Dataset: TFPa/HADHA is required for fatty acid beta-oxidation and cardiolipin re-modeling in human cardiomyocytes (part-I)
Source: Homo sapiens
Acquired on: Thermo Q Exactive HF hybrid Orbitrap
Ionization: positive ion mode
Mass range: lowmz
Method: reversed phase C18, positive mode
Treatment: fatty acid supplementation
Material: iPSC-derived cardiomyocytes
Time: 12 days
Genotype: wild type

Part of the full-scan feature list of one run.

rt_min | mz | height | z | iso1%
11.22 | 670.6496 | 1.6e5 | - | -
11.24 | 551.5035 | 3.2e5 | - | -
11.24 | 210.3156 | 1.7e5 | - | -
11.25 | 793.7647 | 4.4e5 | - | -
11.25 | 214.0705 | 3.1e5 | - | -
11.25 | 301.1945 | 2.6e5 | - | -
11.26 | 819.7804 | 7.2e5 | 1 | 49
11.26 | 283.2744 | 4.2e5 | - | -
11.26 | 947.9184 | 2.7e5 | - | -
11.26 | 844.7713 | 2.1e5 | - | -
11.26 | 578.5226 | 1.9e5 | - | -
11.26 | 138.1277 | 1.8e5 | - | -
11.27 | 906.8846 | 1.8e6 | 1 | 59
11.27 | 920.9002 | 9.2e5 | 1 | 57
11.27 | 589.5552 | 7.8e5 | 1 | 40
11.27 | 880.8691 | 7.5e5 | 1 | 79
11.27 | 214.0317 | 1.8e5 | - | -
11.27 | 214.1052 | 4.3e5 | - | -
11.27 | 153.1386 | 2.6e5 | - | -
11.27 | 748.6964 | 2.4e5 | 1 | 59
11.27 | 149.0304 | 2.2e5 | - | -
11.28 | 982.8790 | 2.2e6 | 1 | 70
11.28 | 815.7461 | 2.2e6 | 1 | 51
11.28 | 961.8194 | 1.1e6 | 1 | 71
11.28 | 888.8377 | 1.1e6 | 1 | 75
11.28 | 1008.8946 | 9.2e5 | 1 | 83
11.28 | 932.9000 | 8.2e5 | 1 | 58
11.28 | 894.8843 | 4.7e5 | 1 | 62
11.28 | 265.1435 | 4.1e5 | - | -
11.28 | 1026.9416 | 3.8e5 | 1 | 81
11.28 | 794.7670 | 3.1e5 | - | -
11.28 | 857.7361 | 2.6e5 | 1 | 65
11.28 | 846.7987 | 2.3e5 | - | -
11.28 | 1013.8494 | 2.2e5 | 1 | 69
11.28 | 845.7948 | 2.2e5 | - | -
11.29 | 987.8345 | 5.5e5 | - | -
11.29 | 912.8376 | 4.9e5 | - | -
11.29 | 892.8709 | 2.6e5 | 1 | 67
11.29 | 350.2543 | 2.1e5 | - | -
11.29 | 1040.9568 | 1.8e5 | 1 | 98
11.29 | 946.9166 | 3.9e5 | - | -
11.29 | 198.1766 | 2.7e5 | - | -
11.29 | 883.7529 | 1.7e5 | - | -
11.29 | 196.1589 | 1.6e5 | - | -
11.31 | 894.7957 | 2.9e5 | 1 | 25
11.32 | 131.1561 | 1.9e5 | - | -
11.32 | 210.3123 | 1.8e5 | - | -
11.33 | 214.1017 | 1.2e6 | 1 | 12
11.33 | 216.0946 | 8.1e5 | - | -
11.33 | 279.1771 | 4.9e5 | - | -
11.33 | 214.9537 | 2.9e5 | - | -
11.33 | 213.2302 | 2.8e5 | - | -
11.34 | 226.9512 | 4.9e5 | - | -
11.34 | 279.1735 | 3.8e5 | - | -
11.34 | 214.1464 | 2.0e5 | - | -
11.35 | 225.2091 | 7.4e5 | - | -
11.35 | 135.0838 | 6.1e5 | - | -
11.35 | 913.8401 | 3.3e5 | - | -
11.35 | 938.8523 | 2.9e5 | 1 | 67
11.35 | 1034.9093 | 2.6e5 | 1 | 96
11.35 | 943.8069 | 2.5e5 | - | -
11.35 | 352.2482 | 1.2e6 | - | -
11.35 | 414.2694 | 7.9e5 | - | -
11.35 | 493.4080 | 4.6e5 | - | -
11.35 | 917.7925 | 3.1e5 | 1 | 81
11.37 | 214.1087 | 2.9e5 | - | -
11.37 | 256.8206 | 2.1e5 | - | -
11.37 | 130.1532 | 2.4e5 | - | -
11.37 | 254.8237 | 2.4e5 | - | -
11.37 | 210.3153 | 1.8e5 | - | -
11.37 | 214.0626 | 1.7e5 | - | -
11.38 | 216.9227 | 6.5e5 | - | -
11.38 | 130.1613 | 6.2e5 | - | -
11.38 | 317.1147 | 5.9e5 | 1 | 11
11.38 | 893.7925 | 4.8e5 | - | -
11.38 | 579.2924 | 4.4e5 | 1 | 34
11.38 | 213.1909 | 3.5e5 | - | -
11.38 | 325.2204 | 2.4e5 | - | -
11.38 | 766.7637 | 2.2e5 | - | -
11.38 | 206.8938 | 2.2e5 | - | -
11.38 | 450.3577 | 1.8e5 | - | -
11.39 | 338.2325 | 6.9e5 | - | -
11.39 | 323.1964 | 6.6e5 | - | -
11.39 | 435.3216 | 3.4e5 | - | -
11.39 | 194.1174 | 2.0e5 | - | -
11.39 | 429.2400 | 1.7e5 | - | -
11.40 | 218.9197 | 2.0e5 | - | -
11.41 | 211.1935 | 8.5e5 | - | -
11.41 | 224.2007 | 2.3e5 | - | -
11.41 | 537.3947 | 2.1e5 | - | -
11.41 | 921.8144 | 1.7e5 | - | -
11.41 | 281.8427 | 1.6e5 | - | -
11.42 | 464.3731 | 3.7e5 | - | -
11.42 | 239.2245 | 2.8e5 | - | -
11.42 | 691.4176 | 1.8e5 | - | -
11.43 | 227.2062 | 2.6e5 | - | -
11.44 | 919.8083 | 6.6e5 | 1 | 59
11.44 | 210.0841 | 2.5e5 | - | -
11.45 | 213.2285 | 2.1e5 | - | -
11.45 | 750.5576 | 2.0e5 | - | -
11.45 | 217.9694 | 1.7e5 | - | -
11.46 | 885.7880 | 1.9e6 | 1 | 63
11.46 | 367.2672 | 1.8e6 | - | -
11.46 | 937.8194 | 1.7e6 | 1 | 69
11.46 | 914.8536 | 1.1e6 | 1 | 76
11.46 | 963.8346 | 8.5e5 | 1 | 67
11.46 | 990.9414 | 6.8e5 | 1 | 74
11.46 | 940.8698 | 5.5e5 | 1 | 76
11.46 | 964.9247 | 4.2e5 | 1 | 80
11.46 | 945.8231 | 2.7e5 | 1 | 71
11.46 | 1042.9728 | 2.7e5 | 1 | 58
11.46 | 953.7919 | 2.1e5 | 1 | 60
11.47 | 492.4045 | 1.5e6 | - | -
11.47 | 976.9266 | 1.2e6 | 1 | 67
11.47 | 381.2829 | 9.2e5 | 1 | 21
11.47 | 950.9111 | 7.6e5 | 1 | 66
11.47 | 1002.9422 | 7.0e5 | 1 | 66
11.47 | 480.3957 | 3.0e5 | - | -
11.47 | 961.8895 | 2.7e5 | - | -
11.47 | 927.7769 | 2.4e5 | 1 | 63
11.47 | 338.3416 | 2.3e5 | - | -
11.48 | 279.1448 | 4.3e5 | - | -
11.48 | 1016.9577 | 3.7e5 | 1 | 73
11.48 | 436.3417 | 2.9e5 | 1 | 22
11.48 | 1029.9599 | 2.2e5 | - | -
11.48 | 210.0582 | 2.1e5 | - | -
11.48 | 962.9068 | 2.0e5 | 1 | 74
11.48 | 218.0844 | 2.3e5 | - | -
11.48 | 936.8904 | 2.0e5 | - | -
11.49 | 960.8861 | 1.1e6 | - | -
11.49 | 989.8502 | 4.7e5 | 1 | 54
11.49 | 130.1645 | 3.7e5 | - | -
11.49 | 1028.9571 | 3.2e5 | - | -
11.49 | 883.8422 | 3.1e5 | - | -
11.49 | 952.9169 | 2.1e5 | - | -
11.50 | 984.8941 | 1.6e6 | 1 | 67
11.50 | 371.2402 | 2.3e5 | - | -
11.51 | 277.9102 | 1.9e5 | - | -
11.52 | 867.7771 | 3.1e5 | 1 | 67
11.52 | 214.9523 | 2.6e5 | - | -
11.52 | 214.1481 | 2.6e5 | - | -
11.52 | 158.1538 | 1.9e5 | - | -
11.53 | 213.2319 | 2.5e5 | - | -
11.53 | 353.2517 | 2.7e5 | - | -
11.53 | 256.8204 | 1.7e5 | - | -
11.54 | 130.1646 | 2.9e5 | - | -
11.55 | 862.8221 | 8.1e5 | 1 | 61
11.55 | 836.8068 | 5.4e5 | 1 | 49
11.55 | 663.4530 | 2.9e5 | - | -
11.55 | 350.2540 | 2.4e5 | - | -
11.55 | 1011.9135 | 5.4e5 | 1 | 41
11.55 | 888.8383 | 4.3e5 | 1 | 57
11.55 | 192.0735 | 2.3e5 | - | -
11.57 | 160.0227 | 4.8e5 | - | -
11.57 | 780.7806 | 3.8e5 | 1 | 72
11.57 | 809.7940 | 3.2e5 | - | -
11.59 | 808.7883 | 5.0e5 | - | -
11.59 | 709.6777 | 4.3e5 | - | -
11.60 | 707.6707 | 2.2e6 | - | -
11.60 | 181.4215 | 1.4e6 | - | -
11.60 | 738.7001 | 2.8e5 | - | -
11.60 | 181.1758 | 1.8e6 | 2 | 13
11.60 | 285.2575 | 1.5e6 | - | -
11.60 | 247.2420 | 1.2e6 | - | -
11.60 | 751.7073 | 1.0e6 | - | -
11.60 | 181.4266 | 8.8e5 | - | -
11.60 | 299.2732 | 7.7e5 | - | -
11.60 | 745.6260 | 7.6e5 | - | -
11.60 | 752.7242 | 6.3e5 | - | -
11.60 | 261.2577 | 6.2e5 | - | -
11.60 | 750.7092 | 4.7e5 | - | -
11.60 | 231.2107 | 2.0e5 | - | -
11.61 | 189.1637 | 2.2e6 | - | -
11.61 | 259.2420 | 2.2e6 | 1 | 10
11.61 | 287.2732 | 1.9e6 | 1 | 15
11.61 | 219.2107 | 1.9e6 | - | -
11.61 | 233.2263 | 1.8e6 | - | -
11.61 | 229.1950 | 1.6e6 | 1 | 11
11.61 | 215.1794 | 1.5e6 | - | -
11.61 | 313.2887 | 1.5e6 | - | -
11.61 | 205.1950 | 1.4e6 | - | -
11.61 | 217.1948 | 1.3e6 | - | -
11.61 | 133.1011 | 1.3e6 | - | -
11.61 | 367.4085 | 1.1e6 | - | -
11.61 | 794.7737 | 9.3e5 | 1 | 64
11.61 | 378.1746 | 8.4e5 | - | -
11.61 | 163.1480 | 8.3e5 | - | -
11.61 | 360.8329 | 8.1e5 | - | -
11.61 | 201.1637 | 7.8e5 | - | -
11.61 | 131.0854 | 7.1e5 | - | -
11.61 | 447.3469 | 6.3e5 | - | -
11.61 | 179.1794 | 6.0e5 | - | -
11.61 | 177.1639 | 2.7e5 | - | -
11.61 | 173.1326 | 2.5e5 | - | -
11.61 | 249.2575 | 2.4e5 | - | -
11.61 | 207.2106 | 2.4e5 | - | -
11.62 | 566.5583 | 2.2e6 | 1 | 12
11.62 | 273.2575 | 1.5e6 | - | -
11.62 | 371.3137 | 1.2e6 | - | -
11.62 | 378.1829 | 9.8e5 | - | -
11.62 | 725.6243 | 8.7e5 | - | -
11.62 | 1010.9110 | 8.5e5 | - | -
11.62 | 271.2418 | 8.4e5 | - | -
11.62 | 145.1012 | 8.0e5 | - | -
11.62 | 193.1951 | 7.6e5 | - | -
11.62 | 537.5242 | 7.4e5 | - | -
11.62 | 245.2263 | 7.4e5 | - | -
11.62 | 737.6950 | 6.5e5 | - | -
11.62 | 159.1168 | 6.3e5 | - | -
11.62 | 532.4392 | 6.0e5 | - | -
11.62 | 1036.9253 | 5.6e5 | - | -
11.62 | 165.1637 | 5.5e5 | - | -
11.62 | 220.2142 | 5.2e5 | - | -
11.62 | 187.1481 | 3.3e5 | - | -
11.62 | 121.1012 | 3.2e5 | - | -
11.62 | 186.0629 | 2.5e5 | - | -
11.62 | 780.7569 | 2.3e5 | - | -
11.62 | 191.1792 | 2.0e5 | - | -
11.62 | 182.4101 | 1.8e5 | - | -
11.62 | 129.1022 | 8.0e5 | - | -
11.63 | 708.6727 | 1.3e6 | - | -
11.63 | 387.3816 | 8.9e5 | - | -
11.63 | 843.7762 | 8.5e5 | - | -
11.63 | 821.7957 | 7.1e5 | - | -
11.63 | 847.8110 | 5.8e5 | - | -
11.63 | 148.1201 | 5.5e5 | - | -
11.63 | 746.6303 | 3.8e5 | - | -
11.63 | 922.9172 | 3.8e5 | - | -
11.63 | 181.6726 | 3.7e5 | - | -
11.63 | 367.3363 | 3.7e5 | - | -
11.64 | 869.7936 | 1.4e6 | - | -
11.64 | 934.9159 | 1.1e6 | 1 | 86
11.64 | 301.2889 | 8.7e5 | - | -
11.64 | 304.2114 | 8.3e5 | - | -
11.64 | 908.9000 | 8.2e5 | 1 | 87
11.64 | 125.1074 | 7.2e5 | - | -
11.65 | 753.7315 | 1.9e5 | - | -
11.65 | 948.9302 | 3.1e5 | 1 | 71
11.67 | 870.7965 | 9.7e5 | - | -
11.67 | 844.7809 | 6.2e5 | - | -
11.67 | 917.8721 | 3.4e5 | - | -
11.67 | 895.8068 | 3.1e5 | - | -
11.67 | 914.8517 | 2.9e5 | - | -
11.67 | 149.0162 | 2.8e5 | - | -
11.67 | 940.8684 | 2.3e5 | 1 | 89
11.67 | 776.7276 | 2.5e5 | 1 | 36
11.67 | 315.2100 | 2.2e5 | - | -
11.68 | 214.0739 | 4.3e5 | - | -
11.68 | 142.0039 | 2.2e5 | - | -
11.69 | 135.0837 | 5.5e5 | - | -
11.69 | 124.0870 | 2.9e5 | - | -
11.70 | 214.1015 | 1.0e6 | - | -
11.70 | 210.3138 | 1.9e5 | - | -
11.70 | 226.9512 | 4.3e5 | - | -
11.70 | 218.9198 | 1.8e5 | - | -
11.70 | 166.0975 | 1.7e5 | - | -
11.71 | 324.2168 | 1.3e6 | - | -
11.71 | 436.3420 | 3.1e5 | - | -
11.71 | 192.0734 | 3.0e5 | - | -
11.71 | 213.2316 | 2.5e5 | - | -
11.71 | 314.7793 | 2.2e5 | - | -
11.71 | 186.0536 | 1.9e5 | - | -
11.71 | 190.0499 | 1.9e5 | - | -
11.72 | 170.0964 | 3.0e5 | - | -
11.72 | 247.1666 | 2.5e5 | - | -
11.72 | 750.5577 | 2.3e5 | - | -
11.72 | 214.9525 | 2.2e5 | - | -
11.72 | 943.8867 | 2.2e5 | - | -
11.72 | 226.2169 | 1.9e5 | - | -
11.73 | 917.8716 | 2.2e5 | 1 | 29
11.74 | 383.3672 | 5.2e5 | 1 | 24
11.74 | 138.0914 | 2.4e5 | - | -
11.74 | 216.9228 | 5.8e5 | - | -
11.74 | 794.7964 | 3.6e5 | 1 | 54
11.74 | 942.8846 | 3.3e5 | - | -
11.74 | 198.8622 | 2.3e5 | - | -
11.74 | 947.8387 | 1.7e5 | 1 | 81
11.75 | 214.0335 | 2.3e5 | - | -
11.75 | 921.8235 | 1.9e5 | - | -
11.77 | 965.8508 | 6.2e5 | 1 | 69
11.77 | 224.2007 | 2.0e5 | - | -
11.77 | 987.9138 | 8.9e5 | - | -
11.77 | 130.1616 | 6.2e5 | - | -
11.77 | 1030.9725 | 2.7e5 | - | -
11.77 | 1056.9880 | 1.8e5 | 1 | 85
11.77 | 1044.9869 | 1.8e5 | - | -
11.78 | 214.0699 | 3.1e5 | - | -
11.78 | 1004.9565 | 2.6e5 | 1 | 69
11.78 | 279.1822 | 1.7e5 | - | -
11.79 | 214.1053 | 4.1e5 | - | -
11.79 | 939.8347 | 6.1e5 | 1 | 70
11.80 | 908.8641 | 1.6e6 | 1 | 54
11.80 | 986.9106 | 1.4e6 | - | -
11.80 | 988.9174 | 4.8e5 | - | -
11.80 | 991.8661 | 4.4e5 | 1 | 78
11.80 | 913.8189 | 3.8e5 | 1 | 53
11.80 | 1031.9760 | 2.4e5 | - | -
11.80 | 210.0584 | 2.3e5 | - | -
11.80 | 963.9040 | 1.8e5 | - | -
11.80 | 1017.8806 | 1.7e5 | - | -
11.81 | 1012.9252 | 5.3e5 | 1 | 71
11.81 | 195.1574 | 2.7e5 | - | -
11.81 | 978.9407 | 2.5e5 | 1 | 32
11.81 | 1018.9723 | 1.8e5 | 1 | 72
11.82 | 124.0870 | 2.9e5 | - | -
11.83 | 214.0323 | 2.0e5 | - | -
11.83 | 186.0542 | 1.8e5 | - | -
11.84 | 282.1675 | 2.0e5 | - | -
11.84 | 414.2695 | 1.0e6 | - | -
11.84 | 254.8238 | 2.8e5 | - | -
11.84 | 691.4179 | 2.5e5 | 1 | 58
11.84 | 325.2205 | 2.3e5 | - | -
11.84 | 206.8939 | 2.0e5 | - | -
11.84 | 214.9517 | 1.8e5 | - | -
11.84 | 274.2743 | 1.7e5 | - | -
11.85 | 317.1148 | 6.1e5 | 1 | 10
11.85 | 435.3216 | 5.5e5 | - | -
11.85 | 579.2927 | 4.4e5 | 1 | 21
11.85 | 256.8205 | 4.2e5 | - | -
11.85 | 450.3578 | 3.6e5 | - | -
11.85 | 1039.9436 | 3.4e5 | - | -
11.85 | 371.2405 | 3.2e5 | - | -
11.85 | 429.2404 | 1.9e5 | - | -
11.86 | 130.1532 | 2.6e5 | - | -
11.86 | 158.1539 | 2.3e5 | - | -
11.87 | 214.0800 | 1.3e6 | - | -
11.87 | 214.1007 | 1.0e6 | - | -
11.87 | 196.1592 | 1.7e5 | - | -
11.88 | 808.8118 | 6.9e5 | 1 | 50
11.88 | 918.8841 | 3.8e5 | 1 | 77
11.88 | 1038.9405 | 2.9e5 | - | -
11.88 | 196.8651 | 2.2e5 | - | -
11.88 | 149.0137 | 1.7e5 | - | -
11.89 | 537.3944 | 1.9e5 | - | -
11.89 | 214.1087 | 3.2e5 | - | -
11.89 | 130.1534 | 3.0e5 | - | -
11.90 | 897.8242 | 4.0e5 | 1 | 75
11.90 | 198.1767 | 2.9e5 | - | -
11.91 | 866.8533 | 1.8e6 | 1 | 62
11.91 | 892.8688 | 9.3e5 | 1 | 60
11.91 | 871.8089 | 7.8e5 | 1 | 52
11.91 | 593.5866 | 4.5e5 | 1 | 48
11.91 | 936.9310 | 3.2e5 | 1 | 88
11.91 | 565.5556 | 3.1e5 | - | -
11.91 | 950.9459 | 2.3e5 | - | -
11.91 | 213.2298 | 2.0e5 | - | -
11.91 | 944.8985 | 1.9e5 | 1 | 72
11.91 | 199.1805 | 1.7e5 | - | -
11.92 | 210.3149 | 2.0e5 | - | -
11.92 | 217.9677 | 1.8e5 | - | -
11.93 | 752.7282 | 5.3e5 | 1 | 56
11.93 | 214.1456 | 4.2e5 | - | -
11.94 | 213.1611 | 4.5e5 | - | -
11.94 | 214.0706 | 3.0e5 | - | -
11.96 | 822.8270 | 5.3e5 | 1 | 82
11.96 | 130.1662 | 2.5e5 | - | -
11.96 | 1012.9242 | 1.9e5 | - | -
11.96 | 970.9123 | 1.7e5 | - | -
11.96 | 237.0763 | 1.7e5 | - | -
11.97 | 1014.9412 | 8.4e5 | 1 | 61
11.97 | 856.7891 | 1.7e5 | - | -
11.98 | 988.9264 | 1.6e6 | 1 | 71
11.98 | 993.8813 | 4.3e5 | 1 | 64
11.98 | 967.8651 | 3.2e5 | 1 | 81
11.98 | 283.8397 | 1.9e5 | - | -
11.99 | 962.9106 | 1.7e6 | 1 | 69
11.99 | 1032.9871 | 2.5e5 | - | -
11.99 | 1059.0023 | 2.4e5 | 1 | 100
11.99 | 1073.0179 | 1.7e5 | - | -
11.99 | 936.8947 | 8.1e5 | 1 | 75
11.99 | 269.2263 | 2.2e5 | - | -
12.00 | 130.1613 | 8.3e5 | - | -
12.01 | 132.1382 | 1.2e6 | - | -
12.01 | 750.5577 | 3.0e5 | - | -
12.01 | 1040.9565 | 2.8e5 | - | -
12.01 | 1067.9720 | 1.8e5 | - | -
12.01 | 130.1542 | 2.8e5 | - | -
12.02 | 142.0040 | 3.1e5 | - | -
12.02 | 190.0499 | 1.7e5 | - | -
12.03 | 946.9157 | 4.1e5 | 1 | 63
12.03 | 359.0994 | 1.8e5 | - | -
12.03 | 841.7972 | 1.7e5 | - | -
12.04 | 836.8425 | 1.0e6 | 1 | 69
12.04 | 214.1014 | 9.4e5 | - | -
12.04 | 920.8992 | 4.5e5 | 1 | 73
12.04 | 213.2292 | 2.6e5 | - | -
12.05 | 894.8840 | 3.0e5 | - | -
12.05 | 142.9964 | 2.0e5 | - | -
12.06 | 895.8849 | 2.8e5 | - | -
12.06 | 1195.1229 | 2.5e5 | 1 | 56
12.06 | 1092.9674 | 1.7e5 | 1 | 84
12.06 | 137.0709 | 1.7e5 | - | -
12.08 | 1042.9705 | 2.2e5 | 1 | 91
12.08 | 850.8588 | 8.0e5 | 1 | 62
12.08 | 1016.9574 | 5.4e5 | 1 | 64
12.08 | 1066.9526 | 4.6e5 | 1 | 98
12.09 | 990.9418 | 8.0e5 | 1 | 57
12.09 | 135.0838 | 6.9e5 | - | -
12.09 | 858.8050 | 2.3e5 | - | -
12.09 | 324.1997 | 2.2e5 | - | -
